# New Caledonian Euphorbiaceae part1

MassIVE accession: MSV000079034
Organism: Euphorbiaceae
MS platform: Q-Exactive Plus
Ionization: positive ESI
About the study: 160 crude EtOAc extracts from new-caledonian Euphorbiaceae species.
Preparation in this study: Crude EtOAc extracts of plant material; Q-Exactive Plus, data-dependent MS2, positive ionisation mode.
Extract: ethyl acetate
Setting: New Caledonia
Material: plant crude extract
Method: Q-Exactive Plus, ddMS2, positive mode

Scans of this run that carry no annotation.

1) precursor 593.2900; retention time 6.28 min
{"ions": {"449.1980": 1.000,"495.2030": 0.491,"447.1835": 0.449,"450.2060": 0.444,"463.2146": 0.368,"465.2313": 0.360,"487.2001": 0.254,"527.2310": 0.234,"509.2179": 0.194,"441.1935": 0.193,"434.1748": 0.193,"448.1882": 0.164,"529.2450": 0.137,"467.2083": 0.137}}

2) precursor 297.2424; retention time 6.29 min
{"ions": {"183.1377": 1.000,"95.0858": 0.423,"81.0702": 0.316,"57.0705": 0.301,"71.0860": 0.230,"169.1581": 0.215,"109.1013": 0.208,"67.0549": 0.195,"69.0704": 0.194,"83.0857": 0.170,"121.1013": 0.131,"97.1013": 0.123,"135.1166": 0.080,"107.0855": 0.077}}

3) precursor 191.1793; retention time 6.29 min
{"ions": {"191.1793": 1.000,"121.1013": 0.781,"95.0859": 0.649,"135.1168": 0.621,"107.0857": 0.397,"109.1013": 0.359,"69.0704": 0.264,"93.0703": 0.213,"149.1326": 0.202,"81.0704": 0.116,"83.0860": 0.110,"97.1015": 0.106,"123.1171": 0.083,"55.0548": 0.074}}

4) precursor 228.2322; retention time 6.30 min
{"ions": {"228.2320": 1.000,"88.0761": 0.197,"102.0916": 0.119,"57.0705": 0.085,"74.0606": 0.050,"116.1071": 0.041,"71.0860": 0.040,"63.9434": 0.023,"69.0705": 0.019,"95.0859": 0.016,"130.1228": 0.016,"85.1018": 0.015,"83.0858": 0.014,"100.0759": 0.012}}

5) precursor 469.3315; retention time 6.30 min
{"ions": {"95.0858": 1.000,"137.1324": 0.941,"81.0703": 0.695,"109.1014": 0.545,"203.1794": 0.500,"123.1169": 0.463,"205.1585": 0.315,"189.1634": 0.236,"121.1012": 0.228,"107.0859": 0.209,"469.3329": 0.194,"135.1167": 0.192,"149.1326": 0.185,"69.0704": 0.183}}

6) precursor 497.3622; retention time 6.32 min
{"ions": {"497.3617": 1.000,"191.1795": 0.554,"201.1639": 0.512,"95.0859": 0.499,"119.0858": 0.416,"64.0112": 0.388,"189.1636": 0.374,"64.0150": 0.342,"109.1013": 0.295,"133.1012": 0.278,"187.1480": 0.274,"135.1167": 0.264,"107.0856": 0.261,"159.1163": 0.257}}

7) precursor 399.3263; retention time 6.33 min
{"ions": {"95.0859": 1.000,"135.1168": 0.648,"191.1794": 0.616,"121.1013": 0.586,"109.1014": 0.533,"81.0704": 0.487,"149.1326": 0.468,"107.0858": 0.433,"147.1167": 0.382,"133.1012": 0.331,"119.0857": 0.312,"161.1324": 0.290,"69.0704": 0.241,"93.0702": 0.235}}

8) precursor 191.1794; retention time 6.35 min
{"ions": {"191.1792": 1.000,"95.0858": 0.721,"135.1167": 0.667,"121.1013": 0.663,"107.0857": 0.398,"109.1013": 0.341,"69.0704": 0.246,"93.0702": 0.243,"83.0858": 0.165,"149.1323": 0.141,"81.0704": 0.130,"163.0276": 0.102,"97.1014": 0.094,"123.1169": 0.069}}

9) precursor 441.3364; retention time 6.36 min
{"ions": {"95.0859": 1.000,"137.1324": 0.869,"81.0704": 0.626,"109.1014": 0.507,"123.1170": 0.434,"187.1480": 0.330,"121.1013": 0.300,"107.0858": 0.287,"135.1169": 0.282,"133.1012": 0.269,"191.1793": 0.241,"161.1325": 0.239,"147.1168": 0.225,"119.0857": 0.198}}

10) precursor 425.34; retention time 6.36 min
{"ions": {"95.0858": 1.000,"109.1014": 0.754,"81.0703": 0.629,"121.1013": 0.498,"135.1168": 0.498,"107.0857": 0.458,"191.1795": 0.447,"149.1324": 0.408,"123.1169": 0.403,"137.1324": 0.393,"119.0856": 0.384,"105.0701": 0.377,"161.1324": 0.372,"175.1481": 0.371}}

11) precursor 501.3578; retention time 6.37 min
{"ions": {"191.1793": 1.000,"187.1480": 0.553,"95.0859": 0.457,"236.1492": 0.454,"133.1012": 0.393,"161.1325": 0.388,"147.1167": 0.387,"119.0857": 0.375,"109.1014": 0.368,"135.1168": 0.366,"203.1793": 0.358,"121.1014": 0.349,"189.1636": 0.335,"107.0858": 0.310}}

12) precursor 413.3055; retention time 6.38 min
{"ions": {"161.1323": 1.000,"147.1168": 0.288,"95.0859": 0.283,"133.1011": 0.227,"109.1013": 0.225,"205.1587": 0.201,"121.1013": 0.178,"107.0858": 0.170,"135.1168": 0.168,"149.1324": 0.166,"81.0705": 0.159,"119.0858": 0.149,"64.0001": 0.115,"145.1010": 0.115}}

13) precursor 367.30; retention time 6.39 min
{"ions": {"161.1323": 1.000,"135.0804": 0.513,"149.1324": 0.370,"133.1011": 0.329,"175.1116": 0.301,"119.0856": 0.256,"81.0703": 0.216,"135.1167": 0.211,"105.0701": 0.186,"107.0857": 0.175,"95.0858": 0.165,"147.1167": 0.162,"203.1429": 0.161,"93.0703": 0.149}}

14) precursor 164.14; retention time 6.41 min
{"ions": {"164.1432": 1.000,"113.9639": 0.627,"131.9742": 0.158,"72.9376": 0.156,"90.9480": 0.067,"107.0859": 0.025,"115.9432": 0.017,"99.9483": 0.015,"121.1014": 0.014,"135.1042": 0.013,"135.0442": 0.013,"100.0245": 0.012,"147.0443": 0.012,"133.9535": 0.012}}

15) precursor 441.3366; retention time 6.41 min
{"ions": {"95.0858": 1.000,"137.1324": 0.933,"81.0703": 0.758,"109.1013": 0.506,"123.1167": 0.396,"187.1477": 0.373,"121.1012": 0.372,"64.0174": 0.341,"135.1167": 0.314,"133.1010": 0.267,"191.1794": 0.261,"107.0857": 0.247,"161.1322": 0.240,"119.0858": 0.239}}

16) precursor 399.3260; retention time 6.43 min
{"ions": {"137.1324": 1.000,"95.0858": 0.895,"81.0703": 0.652,"109.1013": 0.433,"123.1168": 0.431,"135.1168": 0.178,"173.1323": 0.173,"175.1479": 0.162,"203.1793": 0.156,"121.1013": 0.144,"149.1324": 0.141,"69.0704": 0.129,"147.1167": 0.123,"107.0858": 0.111}}

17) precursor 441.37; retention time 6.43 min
{"ions": {"95.0858": 1.000,"109.1013": 0.630,"137.1323": 0.602,"81.0703": 0.595,"121.1012": 0.463,"123.1168": 0.420,"107.0857": 0.381,"135.1168": 0.374,"161.1326": 0.327,"187.1479": 0.293,"191.1794": 0.280,"147.1167": 0.276,"149.1322": 0.266,"189.1638": 0.260}}

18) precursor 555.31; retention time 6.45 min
{"ions": {"489.2507": 1.000,"471.2395": 0.418,"455.2086": 0.178,"490.2538": 0.125,"456.2158": 0.103,"473.2188": 0.076,"472.2433": 0.049,"531.2967": 0.047,"116.9718": 0.042,"281.0678": 0.028,"269.0690": 0.024,"532.2963": 0.016,"281.1008": 0.011}}

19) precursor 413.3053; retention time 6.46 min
{"ions": {"301.2160": 1.000,"107.0857": 0.649,"133.1012": 0.555,"99.0444": 0.553,"121.1013": 0.530,"95.0859": 0.518,"81.0704": 0.438,"135.1169": 0.397,"109.1012": 0.396,"93.0701": 0.396,"119.0854": 0.364,"161.1329": 0.344,"147.1168": 0.312,"201.1633": 0.300}}

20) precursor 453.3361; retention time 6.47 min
{"ions": {"161.1323": 1.000,"109.1013": 0.747,"107.0857": 0.734,"95.0858": 0.734,"121.1012": 0.708,"147.1167": 0.656,"133.1010": 0.654,"135.1167": 0.648,"175.1479": 0.551,"119.0855": 0.465,"173.1323": 0.442,"81.0703": 0.423,"187.1480": 0.414,"159.1170": 0.413}}

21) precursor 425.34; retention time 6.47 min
{"ions": {"95.0859": 1.000,"109.1013": 0.887,"161.1323": 0.646,"121.1012": 0.572,"107.0857": 0.546,"81.0703": 0.543,"135.1167": 0.492,"147.1166": 0.468,"191.1792": 0.465,"123.1168": 0.460,"133.1011": 0.433,"149.1324": 0.400,"189.1635": 0.363,"119.0856": 0.331}}

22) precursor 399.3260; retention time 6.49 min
{"ions": {"137.1324": 1.000,"95.0859": 0.942,"81.0703": 0.630,"123.1169": 0.464,"109.1014": 0.447,"135.1167": 0.181,"203.1792": 0.168,"173.1324": 0.161,"175.1479": 0.149,"121.1012": 0.136,"69.0705": 0.129,"149.1324": 0.125,"107.0857": 0.112,"219.1373": 0.112}}

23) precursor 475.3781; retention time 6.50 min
{"ions": {"109.1013": 1.000,"95.0859": 0.720,"121.1013": 0.557,"175.1479": 0.434,"107.0858": 0.413,"221.1533": 0.390,"81.0703": 0.308,"123.1167": 0.298,"135.1167": 0.262,"161.1324": 0.260,"203.1789": 0.243,"147.1167": 0.227,"217.1950": 0.215,"177.1642": 0.175}}

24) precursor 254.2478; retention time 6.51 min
{"ions": {"83.0860": 1.000,"69.0704": 0.902,"97.1015": 0.654,"57.0705": 0.583,"81.0703": 0.411,"95.0858": 0.367,"135.1166": 0.330,"71.0860": 0.325,"121.1012": 0.302,"100.0760": 0.284,"114.0913": 0.282,"55.0549": 0.279,"109.1014": 0.258,"107.0857": 0.241}}

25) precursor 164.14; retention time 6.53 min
{"ions": {"164.1432": 1.000,"113.9638": 0.631,"131.9742": 0.175,"72.9376": 0.166,"90.9480": 0.069,"107.0859": 0.038,"121.1014": 0.022,"140.9842": 0.020,"81.0706": 0.019,"93.0701": 0.019,"99.9480": 0.018,"135.1041": 0.017,"115.9431": 0.016,"95.0860": 0.015}}

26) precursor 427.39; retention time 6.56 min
{"ions": {"324.3259": 1.000,"95.0859": 0.196,"109.1014": 0.169,"325.3286": 0.108,"121.1014": 0.098,"81.0703": 0.098,"107.0858": 0.085,"135.1167": 0.076,"149.1325": 0.075,"69.0705": 0.063,"123.1166": 0.061,"133.1013": 0.061,"119.0856": 0.057,"93.0701": 0.053}}

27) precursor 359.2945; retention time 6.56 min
{"ions": {"109.1014": 1.000,"95.0858": 0.664,"107.0858": 0.410,"121.1012": 0.385,"127.1117": 0.382,"147.1166": 0.320,"133.1011": 0.311,"135.1168": 0.294,"81.0703": 0.278,"229.1950": 0.241,"189.1634": 0.233,"203.1793": 0.232,"161.1324": 0.215,"85.0652": 0.213}}

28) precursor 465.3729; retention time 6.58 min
{"ions": {"95.0859": 1.000,"189.1634": 0.747,"201.1639": 0.678,"215.1791": 0.658,"147.1168": 0.649,"107.0858": 0.636,"109.1014": 0.632,"121.1013": 0.612,"203.1795": 0.587,"119.0857": 0.551,"135.1167": 0.546,"133.1015": 0.517,"145.1011": 0.516,"159.1168": 0.495}}

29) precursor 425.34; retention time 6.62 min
{"ions": {"95.0859": 1.000,"109.1014": 0.781,"81.0704": 0.632,"137.1325": 0.541,"123.1169": 0.438,"135.1167": 0.419,"107.0858": 0.393,"121.1013": 0.383,"191.1792": 0.317,"89.0601": 0.300,"149.1324": 0.293,"147.1167": 0.279,"133.1012": 0.267,"161.1323": 0.252}}

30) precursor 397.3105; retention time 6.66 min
{"ions": {"191.1428": 1.000,"159.1167": 0.750,"173.1323": 0.681,"147.1167": 0.624,"121.1012": 0.537,"95.0858": 0.458,"133.1011": 0.443,"107.0858": 0.422,"135.1167": 0.415,"189.1637": 0.406,"145.1010": 0.405,"119.0856": 0.396,"161.1323": 0.372,"201.1635": 0.363}}

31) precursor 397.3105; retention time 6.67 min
{"ions": {"191.1429": 1.000,"159.1167": 0.757,"147.1168": 0.675,"173.1324": 0.639,"95.0859": 0.586,"133.1012": 0.495,"121.1013": 0.490,"107.0858": 0.467,"145.1012": 0.426,"109.1014": 0.418,"135.1168": 0.394,"119.0856": 0.391,"189.1637": 0.381,"161.1325": 0.381}}

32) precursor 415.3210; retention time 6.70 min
{"ions": {"191.1427": 1.000,"95.0859": 0.970,"135.1167": 0.799,"121.1012": 0.749,"173.1322": 0.716,"109.1013": 0.657,"149.1324": 0.629,"177.1274": 0.626,"159.1166": 0.577,"133.1011": 0.547,"107.0858": 0.485,"147.1168": 0.477,"81.0703": 0.469,"64.0075": 0.469}}

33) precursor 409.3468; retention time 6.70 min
{"ions": {"95.0859": 1.000,"203.1793": 0.887,"149.1324": 0.809,"177.1637": 0.732,"121.1013": 0.636,"163.1480": 0.631,"107.0857": 0.618,"109.1014": 0.538,"205.1586": 0.530,"189.1636": 0.493,"81.0703": 0.470,"187.1480": 0.467,"135.1168": 0.448,"175.1479": 0.436}}

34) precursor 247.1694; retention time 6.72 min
{"ions": {"201.1638": 1.000,"133.1012": 0.511,"177.0910": 0.422,"119.0858": 0.364,"145.1011": 0.360,"159.1168": 0.340,"107.0858": 0.280,"95.0859": 0.227,"173.1326": 0.214,"121.1014": 0.186,"131.0855": 0.174,"93.0704": 0.157,"105.0702": 0.149,"81.0703": 0.131}}

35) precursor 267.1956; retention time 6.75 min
{"ions": {"95.0858": 1.000,"69.0704": 0.940,"81.0703": 0.836,"83.0859": 0.640,"55.0549": 0.637,"67.0548": 0.601,"109.1013": 0.536,"87.0080": 0.423,"57.0705": 0.350,"68.9976": 0.282,"95.0494": 0.280,"97.1014": 0.279,"123.0440": 0.273,"119.0855": 0.266}}

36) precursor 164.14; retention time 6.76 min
{"ions": {"164.1433": 1.000,"113.9639": 0.708,"131.9743": 0.198,"72.9377": 0.195,"90.9481": 0.081,"107.0857": 0.026,"99.9485": 0.020,"133.9534": 0.018,"154.9904": 0.017,"135.1041": 0.016,"71.9299": 0.016,"81.0704": 0.014,"93.0703": 0.013,"115.9431": 0.013}}

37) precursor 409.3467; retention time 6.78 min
{"ions": {"203.1793": 1.000,"177.1637": 0.959,"95.0859": 0.859,"149.1324": 0.811,"205.1586": 0.618,"121.1013": 0.613,"163.1480": 0.579,"107.0857": 0.567,"109.1014": 0.521,"81.0704": 0.440,"175.1481": 0.429,"189.1638": 0.407,"147.1168": 0.368,"135.1167": 0.353}}

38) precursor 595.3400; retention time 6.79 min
{"ions": {"529.2825": 1.000,"511.2717": 0.771,"531.2980": 0.457,"495.2404": 0.352,"480.2165": 0.219,"496.2474": 0.215,"530.2856": 0.120,"512.2748": 0.105,"532.3016": 0.072,"513.2510": 0.061,"494.2327": 0.056,"513.2881": 0.053,"497.2520": 0.042,"571.3263": 0.035}}

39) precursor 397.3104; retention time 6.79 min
{"ions": {"161.1324": 1.000,"147.1168": 0.465,"95.0858": 0.284,"133.1011": 0.207,"191.1794": 0.196,"109.1014": 0.195,"121.1013": 0.191,"135.1168": 0.186,"98.0968": 0.163,"119.0857": 0.152,"81.0703": 0.148,"149.1326": 0.131,"107.0857": 0.129,"105.0701": 0.122}}

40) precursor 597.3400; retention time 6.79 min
{"ions": {"531.2792": 1.000,"513.2681": 0.755,"533.2946": 0.468,"530.2859": 0.462,"497.2385": 0.366,"512.2751": 0.357,"532.2965": 0.303,"496.2422": 0.206,"498.2437": 0.204,"482.2145": 0.186,"514.2700": 0.148,"481.2201": 0.112,"515.2504": 0.071,"495.2394": 0.063}}

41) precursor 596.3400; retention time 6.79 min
{"ions": {"529.2824": 1.000,"511.2715": 0.774,"531.2918": 0.644,"530.2859": 0.586,"512.2748": 0.428,"496.2456": 0.413,"495.2398": 0.401,"513.2672": 0.313,"480.2165": 0.237,"532.3015": 0.235,"497.2459": 0.174,"533.2963": 0.127,"481.2183": 0.119,"494.2290": 0.060}}

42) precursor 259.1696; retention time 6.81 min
{"ions": {"213.1641": 1.000,"171.1171": 0.169,"259.1697": 0.125,"157.1014": 0.110,"145.1015": 0.086,"214.1675": 0.083,"143.0857": 0.072,"107.0860": 0.069,"185.1329": 0.069,"231.1747": 0.064,"131.0857": 0.061,"119.0859": 0.059,"81.0705": 0.045,"133.1014": 0.035}}

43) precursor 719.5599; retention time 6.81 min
{"ions": {"719.5608": 1.000,"319.1947": 0.396,"337.2062": 0.156,"379.2167": 0.137,"491.3478": 0.134,"433.4001": 0.034,"564.5516": 0.032,"433.4597": 0.031,"697.9655": 0.030,"182.8827": 0.025,"166.1976": 0.024,"75.9733": 0.023}}

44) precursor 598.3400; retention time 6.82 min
{"ions": {"531.2803": 1.000,"513.2690": 0.703,"532.2822": 0.624,"533.2933": 0.514,"514.2712": 0.507,"497.2375": 0.435,"498.2425": 0.401,"534.2985": 0.280,"482.2140": 0.267,"515.2714": 0.176,"499.2469": 0.147,"483.2158": 0.126,"496.2320": 0.097,"64.0852": 0.082}}

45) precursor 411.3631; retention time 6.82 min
{"ions": {"95.0861": 1.000,"163.1483": 0.830,"121.1016": 0.760,"107.0860": 0.706,"109.1016": 0.662,"189.1642": 0.532,"135.1171": 0.524,"149.1327": 0.507,"81.0705": 0.499,"177.1639": 0.452,"161.1328": 0.442,"203.1796": 0.439,"119.0860": 0.402,"175.1486": 0.388}}

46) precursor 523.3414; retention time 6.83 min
{"ions": {"523.3409": 1.000,"463.3193": 0.345,"63.8857": 0.119,"184.0738": 0.077,"104.1077": 0.059,"83.0111": 0.041,"464.3219": 0.038,"257.1537": 0.029,"95.0862": 0.027,"86.0972": 0.012,"137.1333": 0.009,"217.1590": 0.009,"109.1021": 0.008,"135.1177": 0.007}}

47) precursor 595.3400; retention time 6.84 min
{"ions": {"529.2838": 1.000,"511.2730": 0.883,"531.2995": 0.466,"495.2414": 0.346,"496.2495": 0.244,"480.2180": 0.218,"530.2874": 0.154,"512.2761": 0.134,"64.0884": 0.102,"513.2870": 0.080,"532.3026": 0.050,"571.3313": 0.047,"494.2347": 0.044,"481.2228": 0.037}}

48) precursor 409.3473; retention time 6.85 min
{"ions": {"177.1641": 1.000,"203.1799": 0.986,"95.0861": 0.854,"205.1591": 0.759,"149.1328": 0.686,"121.1016": 0.666,"107.0861": 0.618,"163.1484": 0.509,"175.1485": 0.490,"109.1016": 0.439,"133.1015": 0.358,"189.1641": 0.352,"147.1171": 0.338,"81.0706": 0.337}}

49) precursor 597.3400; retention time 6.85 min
{"ions": {"531.2797": 1.000,"513.2685": 0.818,"533.2945": 0.502,"530.2861": 0.499,"497.2385": 0.482,"512.2760": 0.423,"532.2966": 0.310,"498.2446": 0.258,"482.2134": 0.229,"496.2410": 0.215,"64.0698": 0.183,"514.2695": 0.154,"481.2195": 0.082,"495.2341": 0.080}}

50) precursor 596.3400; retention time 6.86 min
{"ions": {"529.2830": 1.000,"511.2721": 0.817,"531.2930": 0.628,"530.2860": 0.512,"512.2754": 0.400,"495.2406": 0.365,"496.2457": 0.355,"513.2670": 0.271,"480.2174": 0.253,"532.3015": 0.249,"497.2463": 0.161,"533.2918": 0.135,"481.2197": 0.108,"63.9461": 0.093}}

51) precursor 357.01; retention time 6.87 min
{"ions": {"357.0109": 1.000,"341.9873": 0.418,"340.9933": 0.065,"63.9681": 0.031,"342.9915": 0.021,"268.9946": 0.012,"205.0863": 0.012,"324.9852": 0.012,"313.9916": 0.010,"115.9644": 0.009,"123.0443": 0.005}}

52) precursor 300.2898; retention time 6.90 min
{"ions": {"62.0607": 1.000,"57.0706": 0.145,"71.0862": 0.101,"95.0858": 0.100,"283.2627": 0.097,"85.1019": 0.071,"109.1014": 0.058,"282.2794": 0.048,"81.0706": 0.045,"255.2119": 0.043,"69.0704": 0.039,"83.0860": 0.034,"123.1168": 0.028,"67.0548": 0.026}}

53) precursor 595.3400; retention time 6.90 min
{"ions": {"529.2832": 1.000,"511.2720": 0.782,"531.2987": 0.471,"495.2404": 0.350,"496.2486": 0.211,"480.2172": 0.195,"530.2863": 0.107,"512.2748": 0.086,"513.2518": 0.075,"494.2332": 0.073,"532.3013": 0.049,"449.2348": 0.046,"571.3232": 0.045,"481.2216": 0.039}}

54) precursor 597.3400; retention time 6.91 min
{"ions": {"531.2789": 1.000,"513.2681": 0.766,"533.2946": 0.533,"530.2852": 0.525,"497.2380": 0.384,"512.2739": 0.342,"532.2963": 0.262,"482.2133": 0.243,"496.2413": 0.234,"498.2444": 0.210,"514.2686": 0.128,"481.2198": 0.118,"529.2791": 0.080,"515.2828": 0.070}}

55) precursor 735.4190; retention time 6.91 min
{"ions": {"457.2310": 1.000,"735.4185": 0.396,"441.2360": 0.135,"458.2332": 0.083,"679.3577": 0.077,"514.2639": 0.048,"253.0788": 0.045,"513.2576": 0.044,"499.2413": 0.043,"181.0711": 0.037,"370.1974": 0.036,"678.3511": 0.035,"471.2068": 0.034,"237.0845": 0.033}}

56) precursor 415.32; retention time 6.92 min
{"ions": {"95.0860": 1.000,"121.1015": 0.808,"109.1016": 0.738,"135.1170": 0.644,"177.1638": 0.634,"107.0860": 0.559,"161.1326": 0.425,"147.1169": 0.403,"203.1796": 0.384,"133.1013": 0.371,"81.0705": 0.341,"149.1326": 0.340,"137.1326": 0.294,"93.0704": 0.283}}

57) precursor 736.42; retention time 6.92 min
{"ions": {"457.2310": 1.000,"458.2346": 0.376,"736.4225": 0.283,"441.2359": 0.148,"679.3570": 0.084,"442.2407": 0.067,"514.2639": 0.055,"253.0784": 0.048,"181.0710": 0.048,"680.3623": 0.045,"513.2568": 0.041,"499.2394": 0.035,"472.2155": 0.035,"370.2003": 0.031}}

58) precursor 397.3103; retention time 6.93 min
{"ions": {"95.0859": 1.000,"107.0858": 0.939,"121.1013": 0.833,"147.1167": 0.782,"109.1013": 0.770,"189.1637": 0.663,"203.1793": 0.642,"161.1323": 0.556,"133.1012": 0.500,"135.1167": 0.483,"81.0703": 0.443,"119.0856": 0.380,"175.1481": 0.357,"123.1169": 0.304}}

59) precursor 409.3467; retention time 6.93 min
{"ions": {"203.1796": 1.000,"95.0860": 0.927,"177.1639": 0.915,"149.1326": 0.824,"205.1589": 0.728,"121.1014": 0.660,"163.1483": 0.639,"107.0859": 0.597,"109.1015": 0.570,"81.0705": 0.472,"175.1483": 0.439,"189.1639": 0.384,"187.1481": 0.354,"133.1013": 0.351}}

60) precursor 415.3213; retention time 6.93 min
{"ions": {"95.0860": 1.000,"121.1014": 0.898,"109.1015": 0.728,"135.1169": 0.613,"177.1640": 0.571,"107.0859": 0.559,"147.1169": 0.402,"81.0704": 0.382,"133.1013": 0.334,"203.1797": 0.334,"161.1324": 0.330,"149.1327": 0.319,"241.1953": 0.293,"93.0703": 0.253}}

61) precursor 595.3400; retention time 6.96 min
{"ions": {"529.2827": 1.000,"511.2714": 0.761,"531.2982": 0.632,"467.2821": 0.455,"465.2664": 0.378,"495.2391": 0.296,"480.2166": 0.219,"294.0758": 0.218,"496.2464": 0.199,"530.2883": 0.151,"450.2444": 0.137,"449.2325": 0.134,"451.2517": 0.127,"262.0853": 0.089}}

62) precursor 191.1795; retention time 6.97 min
{"ions": {"191.1795": 1.000,"121.1014": 0.712,"95.0860": 0.646,"135.1169": 0.595,"107.0859": 0.376,"109.1015": 0.345,"69.0705": 0.259,"93.0703": 0.179,"149.1326": 0.178,"83.0860": 0.128,"81.0704": 0.111,"97.1016": 0.107,"123.1170": 0.073,"55.0550": 0.069}}

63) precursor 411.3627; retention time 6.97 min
{"ions": {"163.1481": 1.000,"95.0860": 0.990,"149.1326": 0.712,"107.0859": 0.598,"121.1014": 0.596,"109.1015": 0.571,"203.1795": 0.531,"189.1639": 0.471,"177.1638": 0.468,"81.0704": 0.445,"135.1169": 0.412,"161.1327": 0.333,"175.1482": 0.332,"147.1169": 0.292}}

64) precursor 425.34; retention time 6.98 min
{"ions": {"95.0859": 1.000,"109.1015": 0.833,"81.0704": 0.567,"121.1014": 0.560,"135.1168": 0.513,"107.0857": 0.505,"149.1325": 0.494,"147.1167": 0.426,"191.1791": 0.413,"161.1325": 0.399,"119.0857": 0.384,"123.1169": 0.363,"137.1325": 0.353,"133.1013": 0.348}}

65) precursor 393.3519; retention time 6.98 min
{"ions": {"95.0859": 1.000,"159.1168": 0.705,"109.1014": 0.665,"393.3522": 0.635,"81.0704": 0.624,"149.1325": 0.485,"107.0858": 0.441,"121.1013": 0.397,"187.1481": 0.395,"119.0856": 0.394,"137.1325": 0.386,"145.1011": 0.382,"123.1170": 0.376,"135.1167": 0.341}}

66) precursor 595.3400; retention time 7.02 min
{"ions": {"467.2829": 1.000,"449.2352": 0.719,"294.0764": 0.503,"465.2681": 0.372,"451.2517": 0.247,"262.0864": 0.237,"280.0972": 0.214,"261.0786": 0.181,"529.2833": 0.171,"281.1046": 0.163,"450.2426": 0.151,"511.2737": 0.148,"531.2980": 0.129,"447.2207": 0.124}}

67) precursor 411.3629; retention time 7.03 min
{"ions": {"95.0860": 1.000,"163.1482": 0.763,"107.0859": 0.641,"121.1014": 0.582,"109.1015": 0.505,"149.1326": 0.502,"81.0704": 0.448,"135.1170": 0.389,"189.1637": 0.380,"177.1638": 0.324,"175.1482": 0.287,"161.1327": 0.277,"93.0703": 0.255,"203.1798": 0.239}}

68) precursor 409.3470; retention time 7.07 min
{"ions": {"95.0860": 1.000,"107.0859": 0.829,"121.1014": 0.821,"203.1796": 0.766,"149.1326": 0.740,"163.1482": 0.700,"177.1640": 0.648,"109.1015": 0.620,"81.0704": 0.558,"205.1589": 0.526,"135.1169": 0.453,"133.1013": 0.417,"175.1482": 0.402,"161.1326": 0.389}}

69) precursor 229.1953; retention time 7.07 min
{"ions": {"229.1952": 1.000,"159.1169": 0.584,"173.1326": 0.564,"145.1013": 0.187,"147.1169": 0.181,"187.1482": 0.176,"121.1015": 0.147,"95.0859": 0.119,"131.0857": 0.117,"133.1013": 0.110,"107.0859": 0.108,"201.1639": 0.097,"135.1170": 0.094,"119.0857": 0.094}}

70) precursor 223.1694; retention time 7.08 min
{"ions": {"177.1638": 1.000,"95.0859": 0.236,"121.1014": 0.126,"155.9747": 0.104,"107.0859": 0.101,"178.1672": 0.078,"81.0704": 0.072,"177.9564": 0.053,"69.0705": 0.044,"83.0860": 0.034,"159.9459": 0.034,"156.9824": 0.029,"135.1169": 0.025,"141.0911": 0.024}}

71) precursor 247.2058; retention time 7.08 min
{"ions": {"229.1951": 1.000,"175.1482": 0.902,"123.0806": 0.655,"173.1326": 0.616,"159.1169": 0.512,"247.2057": 0.490,"95.0859": 0.467,"107.0859": 0.427,"119.0857": 0.365,"121.1014": 0.354,"133.1012": 0.313,"201.1638": 0.307,"109.1015": 0.250,"81.0704": 0.211}}

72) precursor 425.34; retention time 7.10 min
{"ions": {"95.0859": 1.000,"109.1015": 0.734,"121.1013": 0.583,"107.0858": 0.565,"81.0704": 0.524,"135.1169": 0.491,"149.1325": 0.476,"123.1171": 0.399,"175.1481": 0.394,"147.1169": 0.393,"191.1797": 0.382,"203.1795": 0.381,"161.1323": 0.365,"163.1481": 0.353}}

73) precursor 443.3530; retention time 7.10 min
{"ions": {"95.0859": 1.000,"109.1015": 0.843,"81.0704": 0.815,"121.1014": 0.721,"107.0860": 0.602,"135.1169": 0.518,"147.1169": 0.485,"133.1012": 0.455,"161.1325": 0.448,"163.1479": 0.410,"119.0857": 0.383,"175.1482": 0.365,"99.0806": 0.355,"69.0705": 0.352}}

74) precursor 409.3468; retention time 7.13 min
{"ions": {"95.0859": 1.000,"203.1794": 0.916,"149.1325": 0.868,"177.1637": 0.806,"107.0858": 0.783,"121.1013": 0.760,"205.1587": 0.672,"109.1015": 0.651,"135.1168": 0.519,"163.1480": 0.511,"81.0704": 0.483,"175.1481": 0.469,"133.1012": 0.454,"147.1168": 0.359}}

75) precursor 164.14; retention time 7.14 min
{"ions": {"164.1434": 1.000,"113.9639": 0.873,"72.9377": 0.226,"131.9743": 0.218,"90.9481": 0.093,"107.0859": 0.035,"115.9431": 0.024,"99.9483": 0.021,"154.9900": 0.020,"133.9536": 0.019,"93.0702": 0.019,"135.0443": 0.016,"121.1014": 0.015,"55.9351": 0.014}}

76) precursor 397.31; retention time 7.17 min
{"ions": {"161.1325": 1.000,"147.1168": 0.473,"95.0859": 0.215,"191.1794": 0.210,"121.1014": 0.177,"109.1015": 0.167,"135.1169": 0.164,"133.1013": 0.161,"81.0704": 0.139,"107.0859": 0.126,"119.0859": 0.122,"105.0702": 0.114,"203.1795": 0.097,"149.1325": 0.094}}

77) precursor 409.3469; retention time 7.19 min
{"ions": {"203.1794": 1.000,"177.1637": 0.951,"95.0859": 0.876,"149.1324": 0.859,"205.1587": 0.746,"121.1013": 0.686,"107.0858": 0.665,"109.1014": 0.546,"163.1480": 0.545,"175.1480": 0.444,"81.0703": 0.424,"189.1637": 0.414,"133.1012": 0.395,"135.1167": 0.373}}

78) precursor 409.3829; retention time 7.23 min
{"ions": {"95.0859": 1.000,"149.1324": 0.828,"109.1014": 0.817,"203.1794": 0.782,"121.1013": 0.665,"107.0859": 0.595,"177.1638": 0.591,"81.0704": 0.533,"163.1480": 0.522,"135.1168": 0.507,"205.1586": 0.465,"123.1170": 0.412,"147.1167": 0.394,"175.1480": 0.356}}

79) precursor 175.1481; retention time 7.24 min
{"ions": {"175.1481": 1.000,"133.1012": 0.448,"119.0857": 0.421,"105.0702": 0.314,"81.0704": 0.241,"147.1168": 0.209,"95.0859": 0.182,"93.0703": 0.116,"107.0858": 0.088,"91.0546": 0.071,"151.9406": 0.046,"133.9300": 0.040,"55.0550": 0.033,"69.0705": 0.031}}

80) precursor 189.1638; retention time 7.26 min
{"ions": {"189.1638": 1.000,"133.1013": 0.597,"95.0860": 0.528,"119.0857": 0.501,"147.1169": 0.400,"105.0703": 0.262,"81.0704": 0.202,"107.0859": 0.188,"161.1325": 0.173,"109.1015": 0.141,"121.1014": 0.104,"93.0703": 0.078,"91.0546": 0.075,"69.0705": 0.069}}

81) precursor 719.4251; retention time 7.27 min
{"ions": {"719.4249": 1.000,"441.2364": 0.203,"370.1994": 0.086,"442.2420": 0.018,"94.0269": 0.013,"163.0480": 0.012,"301.1790": 0.011,"663.3625": 0.009,"371.2051": 0.009}}

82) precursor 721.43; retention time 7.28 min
{"ions": {"721.4282": 1.000,"442.2385": 0.380,"441.2340": 0.223,"371.2026": 0.122,"370.1987": 0.077,"443.2410": 0.063,"230.2925": 0.022,"94.0264": 0.021,"652.9781": 0.015,"163.0478": 0.015,"528.7347": 0.015,"398.1593": 0.014}}

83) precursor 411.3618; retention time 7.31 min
{"ions": {"95.0858": 1.000,"81.0703": 0.800,"107.0856": 0.502,"109.1013": 0.500,"121.1011": 0.427,"187.1479": 0.401,"135.1166": 0.374,"147.1166": 0.370,"177.1634": 0.331,"149.1323": 0.324,"189.1635": 0.306,"163.1479": 0.285,"161.1321": 0.282,"123.1167": 0.280}}

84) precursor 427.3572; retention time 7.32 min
{"ions": {"95.0859": 1.000,"81.0704": 0.765,"109.1014": 0.750,"121.1014": 0.665,"135.1169": 0.643,"107.0857": 0.620,"69.0705": 0.563,"161.1322": 0.504,"123.1169": 0.416,"147.1167": 0.408,"119.0857": 0.404,"149.1325": 0.396,"133.1012": 0.387,"93.0702": 0.352}}

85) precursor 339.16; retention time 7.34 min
{"ions": {"191.0009": 1.000,"176.9853": 0.550,"187.0059": 0.349,"171.0111": 0.251,"172.9902": 0.247,"159.0111": 0.243,"205.0165": 0.212,"201.0219": 0.197,"227.0376": 0.178,"169.0318": 0.168,"189.0055": 0.165,"64.0696": 0.156,"185.0269": 0.151,"167.0161": 0.145}}

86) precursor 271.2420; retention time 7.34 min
{"ions": {"271.2420": 1.000,"123.1170": 0.670,"189.1638": 0.651,"81.0704": 0.604,"95.0860": 0.562,"107.0858": 0.547,"109.1015": 0.537,"121.1014": 0.522,"135.1170": 0.499,"215.1796": 0.478,"161.1325": 0.447,"149.1325": 0.434,"187.1481": 0.432,"175.1482": 0.394}}

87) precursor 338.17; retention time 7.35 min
{"ions": {"189.0055": 1.000,"174.9899": 0.549,"185.0108": 0.417,"170.9952": 0.329,"157.0158": 0.249,"191.0005": 0.246,"203.0214": 0.215,"169.0159": 0.213,"131.0002": 0.197,"167.0364": 0.192,"143.0001": 0.189,"225.0417": 0.183,"171.0313": 0.176,"183.0317": 0.170}}

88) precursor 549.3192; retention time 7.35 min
{"ions": {"357.1308": 1.000,"481.2560": 0.199,"421.2343": 0.102,"358.1343": 0.097,"339.1198": 0.080,"325.1413": 0.076,"297.1095": 0.076,"353.1711": 0.048,"437.1929": 0.037,"482.2574": 0.037,"369.1299": 0.036,"384.1529": 0.025,"69.0704": 0.023,"413.1931": 0.021}}

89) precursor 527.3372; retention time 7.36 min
{"ions": {"275.1276": 1.000,"317.1383": 0.672,"69.0705": 0.159,"233.0808": 0.100,"301.1436": 0.081,"276.1320": 0.077,"89.0602": 0.068,"318.1418": 0.064,"335.1487": 0.057,"81.0704": 0.053,"289.1440": 0.046,"95.0860": 0.042,"399.2528": 0.032,"133.0856": 0.032}}

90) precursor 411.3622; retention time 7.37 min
{"ions": {"95.0859": 1.000,"81.0704": 0.776,"109.1014": 0.529,"107.0858": 0.500,"121.1014": 0.426,"187.1482": 0.393,"147.1169": 0.379,"177.1636": 0.363,"149.1325": 0.361,"135.1169": 0.331,"189.1638": 0.322,"163.1480": 0.309,"161.1324": 0.299,"133.1012": 0.293}}

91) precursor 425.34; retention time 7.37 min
{"ions": {"151.1118": 1.000,"95.0859": 0.496,"109.1015": 0.384,"123.1170": 0.297,"81.0704": 0.260,"121.1014": 0.254,"107.0858": 0.253,"135.1170": 0.240,"161.1325": 0.220,"149.1326": 0.218,"191.1794": 0.207,"425.3403": 0.179,"119.0857": 0.177,"147.1168": 0.174}}
